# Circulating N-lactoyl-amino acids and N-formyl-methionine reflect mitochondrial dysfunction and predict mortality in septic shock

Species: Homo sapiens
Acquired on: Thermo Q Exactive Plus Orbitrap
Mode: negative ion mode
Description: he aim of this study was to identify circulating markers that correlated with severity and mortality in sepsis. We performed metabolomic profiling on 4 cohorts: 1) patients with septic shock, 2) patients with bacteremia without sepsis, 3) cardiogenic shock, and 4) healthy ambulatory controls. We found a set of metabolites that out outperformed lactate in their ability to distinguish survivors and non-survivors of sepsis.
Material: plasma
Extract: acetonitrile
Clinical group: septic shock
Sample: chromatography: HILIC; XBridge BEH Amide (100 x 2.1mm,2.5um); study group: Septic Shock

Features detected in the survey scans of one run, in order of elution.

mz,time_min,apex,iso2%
347.047,4.33,9.0e4,-
407.069,4.33,8.0e4,-
327.044,4.33,7.3e4,-
360.998,4.33,6.0e4,-
419.095,4.33,5.9e4,-
87.009,4.35,7.7e5,-
251.114,4.35,5.2e5,-
200.104,4.35,3.8e5,-
350.039,4.35,3.2e5,-
212.002,4.35,3.1e5,-
165.019,4.35,2.5e5,-
124.023,4.35,2.4e5,-
449.068,4.35,2.1e5,-
412.039,4.35,1.8e5,-
379.034,4.35,1.6e5,-
168.012,4.35,1.5e5,-
410.060,4.35,1.3e5,-
394.029,4.35,1.1e5,-
294.113,4.35,7.6e4,-
83.025,4.37,1.0e6,-
131.046,4.37,6.1e5,-
140.010,4.37,6.1e5,-
427.085,4.37,5.9e5,-
139.026,4.37,3.2e5,-
254.080,4.37,2.8e5,-
384.080,4.37,2.4e5,-
184.013,4.37,2.2e5,-
539.250,4.37,2.0e5,-
97.005,4.37,1.9e5,-
527.213,4.37,1.9e5,-
96.021,4.37,1.9e5,-
240.975,4.37,1.9e5,-
294.993,4.37,1.6e5,-
167.046,4.37,1.3e5,-
131.071,4.37,1.1e5,-
227.044,4.37,8.6e4,-
157.062,4.37,8.5e4,-
242.972,4.37,5.6e4,-
439.136,4.37,5.4e4,-
165.005,4.39,7.1e5,-
